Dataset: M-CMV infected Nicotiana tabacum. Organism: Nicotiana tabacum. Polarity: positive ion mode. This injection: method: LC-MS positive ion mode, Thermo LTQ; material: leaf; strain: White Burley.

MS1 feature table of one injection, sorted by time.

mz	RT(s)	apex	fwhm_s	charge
173.1	207	3.6e4	2	-
379.3	207	5.0e4	6	1
325.3	207	1.1e4	4	-
175.1	208	5.8e4	2	-
474.5	208	1.4e4	3	-
292.1	208	1.4e4	2	-
393.2	208	1.2e4	6	-
608.5	208	4.4e4	2	1
313.4	208	4.0e4	3	1
214.1	208	2.6e4	2	-
366.2	208	1.3e4	4	-
508.2	209	1.4e4	3	-
316.3	209	1.4e4	3	-
383.4	209	1.2e4	2	-
441.1	209	1.1e4	4	-
273.3	209	1.0e4	2	-
176.1	209	2.0e4	6	-
378.3	209	1.6e4	4	-
354.4	209	1.1e4	3	-
361.4	210	2.5e4	2	-
482.2	210	2.3e4	2	-
487.4	210	1.8e4	2	1
362.4	210	1.3e4	3	-
347.3	210	2.4e4	3	-
232.1	210	2.2e4	5	-
538.1	210	2.1e4	2	1
158.2	210	1.7e4	7	-
407.4	210	1.6e4	3	-
346.3	210	1.3e4	4	-
348.2	210	1.0e4	3	-
461.5	211	1.1e4	2	-
128.1	211	1.0e4	8	-
569.6	211	5.3e4	2	-
570.2	211	4.4e4	2	1
580.7	211	1.6e4	3	1
665.8	211	1.4e4	2	-
326.2	212	3.7e4	2	-
173.1	212	3.2e4	3	-
666.8	212	2.6e4	2	1
331.3	212	2.1e4	3	-
231.2	212	9.9e3	15	-
305.2	212	2.9e4	10	-
292.3	212	2.5e4	3	-
94.1	212	1.5e4	21	-
355.3	212	1.3e4	4	-
350.2	212	1.1e4	2	-
344.4	213	2.4e4	2	-
453.5	213	2.1e4	3	1
216.2	213	2.0e4	4	-
345.3	213	1.4e4	2	-
469.7	213	1.3e4	2	-
497.8	213	1.0e4	4	-
335.3	213	5.1e4	2	1
473.4	213	1.7e4	2	-
468.3	214	1.7e4	2	-
320.3	214	1.6e4	2	-
315.3	214	4.5e4	4	-
178.1	214	4.5e4	2	-
518.2	214	3.8e4	3	-
161.0	214	3.3e4	19	-
523.5	214	1.5e4	2	1
361.3	215	2.9e4	3	-
248.2	215	1.4e4	3	-
407.2	215	2.3e4	2	-
618.4	215	1.2e4	6	-
349.3	215	1.2e4	3	-
253.2	215	1.2e4	4	-
504.2	215	1.1e4	3	-
166.2	215	4.8e4	3	-
612.2	215	3.8e4	3	1
299.2	215	3.5e4	3	-
220.2	215	3.0e4	3	-
418.4	215	2.6e4	3	-
338.3	215	2.3e4	3	-
406.2	215	2.2e4	3	-
430.4	215	2.1e4	2	-
208.1	215	2.1e4	2	-
456.3	215	1.9e4	2	-
453.1	215	1.9e4	3	-
438.2	215	1.8e4	4	-
678.2	215	1.8e4	2	-
427.5	215	1.7e4	4	-
419.4	215	1.5e4	2	-
293.3	215	1.4e4	5	-
339.3	215	1.4e4	3	-
353.3	215	1.3e4	4	-
742.0	215	9.9e3	3	-
337.3	216	5.0e4	2	-
449.0	216	4.4e4	3	-
417.3	216	3.7e4	2	-
412.5	216	2.6e4	3	-
289.2	216	1.5e4	4	-
535.7	216	1.3e4	2	-
82.4	216	1.2e4	3	-
463.3	216	1.1e4	8	-
481.4	216	1.0e4	4	-
680.2	216	1.0e4	2	-
517.3	216	5.0e4	2	-
415.3	216	4.6e4	2	-
227.3	216	4.3e4	2	-
414.3	216	3.9e4	3	-
416.3	216	3.9e4	2	-
579.4	216	3.9e4	4	1
331.2	216	3.6e4	2	-
593.3	216	3.0e4	2	-
254.1	216	2.9e4	2	-
597.2	216	2.8e4	2	1
332.4	216	2.8e4	3	-
612.9	216	2.6e4	4	1
313.2	216	2.5e4	3	-
228.1	216	2.2e4	3	-
664.3	216	2.1e4	4	1
359.3	216	2.1e4	2	-
294.3	216	2.1e4	6	-
221.1	216	1.7e4	4	-
240.1	216	1.6e4	3	-
436.0	216	1.6e4	2	-
510.5	216	1.5e4	4	-
900.6	216	1.5e4	2	-
398.3	216	1.4e4	2	-
231.8	216	1.3e4	4	-
477.6	216	1.3e4	3	-
684.3	216	1.3e4	4	-
522.3	216	1.3e4	2	-
687.4	216	1.3e4	9	-
275.3	216	1.2e4	3	-
462.3	216	1.2e4	11	-
397.4	216	1.2e4	3	-
444.3	216	1.2e4	3	-
599.3	216	1.2e4	3	-
548.5	216	1.1e4	2	1
400.4	216	1.1e4	2	-
465.3	216	1.1e4	3	-
420.4	216	1.0e4	3	-
652.1	216	1.0e4	2	-
433.4	216	1.0e4	6	-
594.1	217	5.1e4	2	-
379.3	217	4.9e4	6	-
610.8	217	4.8e4	2	-
445.3	217	4.7e4	3	-
360.9	217	4.3e4	2	-
347.4	217	3.2e4	2	-
330.3	217	3.1e4	2	-
610.2	217	3.1e4	3	-
226.1	217	3.0e4	3	-
362.0	217	2.7e4	2	-
450.6	217	2.7e4	3	1
516.4	217	2.3e4	4	-
165.1	217	2.3e4	30	-
578.4	217	2.0e4	5	-
371.2	217	2.0e4	2	-
363.1	217	1.9e4	2	-
316.3	217	1.9e4	3	-
472.0	217	1.7e4	3	-
268.2	217	1.7e4	2	-
277.2	217	1.7e4	4	-
340.3	217	1.7e4	2	-
526.4	217	1.6e4	4	1
329.3	217	1.5e4	4	-
591.9	217	1.4e4	2	-
358.4	217	1.4e4	5	-
815.2	217	1.2e4	3	-
859.8	217	1.2e4	3	-
452.4	217	1.2e4	2	-
409.4	217	1.2e4	4	-
423.3	217	1.2e4	4	-
714.6	217	1.1e4	6	-
404.4	217	1.1e4	4	-
318.2	217	1.1e4	3	-
645.7	217	1.0e4	3	-
428.4	217	1.0e4	4	-
487.5	217	2.8e4	2	-
405.2	217	2.2e4	3	-
616.3	217	1.9e4	2	-
324.3	217	1.8e4	5	-
370.4	217	1.4e4	3	-
538.4	217	1.4e4	2	-
369.3	217	1.3e4	3	-
468.3	217	1.3e4	2	-
92.1	217	1.2e4	4	-
328.3	217	1.2e4	3	-
818.5	217	1.2e4	3	-
528.4	217	1.1e4	3	-
320.2	217	1.0e4	3	-
466.4	217	1.0e4	2	-
297.2	217	2.4e4	2	-
140.1	217	2.1e4	2	-
482.3	217	2.0e4	2	1
137.1	217	2.0e4	7	-
298.2	217	1.5e4	5	-
375.4	217	1.3e4	4	-
615.2	217	1.3e4	2	-
592.7	217	1.2e4	5	-
429.2	217	1.1e4	2	-
314.3	217	1.0e4	6	-
285.2	218	4.9e4	2	1
260.2	218	1.6e4	3	-
341.4	218	1.2e4	3	-
357.3	218	4.2e4	2	-
700.3	218	2.2e4	2	1
